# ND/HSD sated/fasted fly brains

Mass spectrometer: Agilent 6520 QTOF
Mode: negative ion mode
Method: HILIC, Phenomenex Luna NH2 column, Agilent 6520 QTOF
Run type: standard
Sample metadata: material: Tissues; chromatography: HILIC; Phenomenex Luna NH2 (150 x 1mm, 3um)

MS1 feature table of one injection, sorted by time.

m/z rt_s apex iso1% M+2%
537.804 1583 5.4e2 - -
167.024 1583 5.2e2 - -
271.883 1583 5.1e2 - -
293.044 1583 4.9e2 - -
350.857 1584 6.3e2 - -
283.264 1584 5.9e2 - -
708.778 1584 5.7e2 - -
176.934 1584 5.3e2 - -
291.084 1585 8.5e2 - -
390.866 1585 8.1e2 - -
374.855 1585 8.0e2 - -
690.757 1585 5.6e2 - -
253.025 1586 8.3e2 - -
477.840 1586 7.8e2 - -
415.871 1587 1.0e3 - -
312.984 1587 9.3e2 - -
195.034 1587 6.2e2 - -
209.066 1587 5.7e2 - -
516.799 1587 5.0e2 - -
285.099 1588 7.3e2 - -
289.911 1588 6.8e2 - -
174.060 1588 5.7e2 - -
442.867 1589 1.0e3 - -
413.873 1589 8.5e2 - -
595.777 1589 7.7e2 - -
339.897 1589 6.3e2 - -
259.923 1590 8.7e2 - -
554.817 1590 7.9e2 - -
630.787 1590 6.8e2 - -
577.817 1590 5.6e2 - -
478.841 1590 5.3e2 - -
508.812 1590 4.9e2 - -
285.048 1591 1.2e3 - -
330.847 1591 1.1e3 - -
272.882 1592 1.2e3 - -
553.813 1592 7.3e2 - -
345.015 1592 5.3e2 - -
150.940 1593 8.8e2 - -
551.783 1594 7.4e2 - -
313.898 1594 6.6e2 - -
450.834 1594 6.4e2 - -
706.994 1594 4.9e2 - -
330.905 1595 1.1e3 - -
365.892 1595 7.0e2 - -
352.987 1595 5.2e2 - -
276.931 1595 4.8e2 - -
390.862 1596 9.1e2 - -
253.019 1596 8.9e2 - -
235.919 1596 7.4e2 - -
249.022 1596 6.8e2 - -
580.817 1596 4.8e2 - -
295.891 1597 6.4e2 - -
138.936 1598 1.2e3 - -
492.800 1598 1.1e3 - -
330.998 1598 6.2e2 - -
193.051 1599 6.0e2 - -
259.920 1600 1.1e3 - -
508.816 1600 6.0e2 - -
275.883 1601 8.2e2 - -
415.871 1601 8.2e2 - -
252.925 1601 8.1e2 - -
254.908 1601 6.0e2 - -
656.793 1602 5.7e2 - -
494.938 1602 5.2e2 - -
197.040 1603 1.1e3 - -
253.023 1603 8.2e2 - -
1062.020 1603 4.9e2 - -
348.861 1604 7.1e2 - -
117.002 1604 5.7e2 - -
399.868 1605 5.6e2 - -
235.923 1606 6.7e2 - -
211.918 1606 5.1e2 - -
270.933 1607 8.6e2 - -
477.840 1608 8.6e2 - -
174.057 1609 7.2e2 - -
551.769 1609 6.9e2 - -
275.879 1609 6.9e2 - -
295.887 1609 6.6e2 - -
253.019 1610 8.4e2 - -
177.042 1610 8.4e2 - -
416.871 1610 6.2e2 - -
236.919 1610 5.1e2 - -
413.827 1611 1.2e3 - -
186.976 1611 1.2e3 - -
442.018 1611 5.1e2 - -
373.866 1612 5.9e2 - -
134.934 1612 5.1e2 - -
629.746 1614 4.8e2 - -
193.055 1615 6.2e2 - -
426.023 1616 9.5e2 - -
174.061 1616 7.1e2 - -
176.937 1616 7.0e2 - -
458.832 1616 6.0e2 - -
271.882 1616 5.4e2 - -
272.882 1617 8.8e2 - -
596.775 1617 5.0e2 - -
209.067 1618 7.0e2 - -
167.025 1618 6.9e2 - -
165.137 1618 6.8e2 - -
477.834 1618 5.8e2 - -
595.778 1618 5.2e2 - -
339.893 1618 4.9e2 - -
272.885 1619 1.2e3 - -
373.865 1619 6.1e2 - -
554.817 1619 6.1e2 - -
197.037 1619 5.6e2 - -
440.873 1620 7.2e2 - -
152.932 1620 6.7e2 - -
289.911 1620 6.2e2 - -
586.328 1620 5.7e2 - -
138.936 1621 1.1e3 - -
492.797 1621 8.4e2 38 -
601.951 1621 6.0e2 - -
442.012 1621 5.8e2 - -
296.886 1621 5.5e2 - -
508.808 1621 5.1e2 - -
157.123 1622 1.2e3 - -
440.870 1622 6.7e2 - -
330.901 1623 9.4e2 - -
196.993 1623 5.8e2 - -
199.170 1623 5.3e2 - -
1062.018 1623 4.9e2 - -
276.878 1624 7.9e2 - -
553.819 1624 6.2e2 - -
355.855 1624 5.6e2 - -
176.931 1624 5.3e2 - -
155.061 1625 1.2e3 - -
521.982 1625 9.2e2 - -
330.848 1625 8.6e2 - -
295.887 1626 1.0e3 - -
551.770 1626 7.3e2 - -
458.827 1628 5.8e2 - -
351.101 1628 4.9e2 - -
212.915 1629 9.9e2 - -
207.001 1629 6.3e2 - -
461.301 1629 5.7e2 - -
167.023 1629 5.3e2 - -
194.936 1630 1.2e3 - -
150.940 1630 9.3e2 - -
283.267 1630 9.0e2 - -
413.876 1630 8.0e2 - -
200.004 1630 7.5e2 - -
350.979 1630 6.6e2 - -
399.861 1630 6.2e2 - -
518.851 1630 6.0e2 - -
256.871 1630 4.9e2 - -
235.921 1630 4.8e2 - -
285.047 1631 1.2e3 - -
432.832 1631 1.1e3 - -
168.963 1631 8.9e2 - -
315.252 1631 6.6e2 - -
552.807 1632 9.8e2 - -
211.926 1632 5.4e2 - -
289.912 1632 5.4e2 - -
416.271 1633 1.0e3 - -
367.889 1633 5.2e2 - -
174.058 1634 1.1e3 - -
318.888 1634 1.1e3 - -
259.924 1634 7.4e2 - -
290.906 1634 6.7e2 - -
268.158 1634 5.9e2 - -
706.996 1634 5.8e2 - -
416.267 1635 9.0e2 - -
440.874 1636 6.1e2 - -
432.837 1637 8.5e2 - -
236.178 1637 5.7e2 - -
293.045 1637 5.0e2 - -
275.107 1637 5.0e2 - -
208.072 1638 1.2e3 - -
275.881 1638 9.0e2 - -
253.019 1638 8.8e2 - -
413.871 1638 8.1e2 - -
295.892 1638 7.1e2 - -
271.158 1638 5.4e2 - -
212.916 1639 9.4e2 - -
195.037 1639 5.2e2 - -
444.859 1639 5.0e2 - -
523.703 1640 9.3e2 - -
444.973 1640 8.5e2 - -
165.136 1640 4.8e2 - -
272.880 1641 9.9e2 - -
330.985 1642 1.1e3 - -
174.061 1642 7.7e2 - -
177.044 1642 6.8e2 - -
380.978 1642 6.4e2 - -
494.963 1642 5.7e2 - -
253.023 1643 1.1e3 - -
492.801 1643 9.7e2 - -
461.308 1643 8.2e2 - -
249.976 1643 5.0e2 - -
691.980 1644 8.6e2 - -
432.262 1644 5.1e2 - -
233.061 1645 9.3e2 - -
348.869 1645 7.0e2 - -
235.923 1645 6.9e2 - -
551.772 1645 5.6e2 - -
374.862 1645 5.0e2 - -
215.913 1645 4.9e2 - -
956.975 1646 9.1e2 - -
249.973 1646 5.9e2 - -
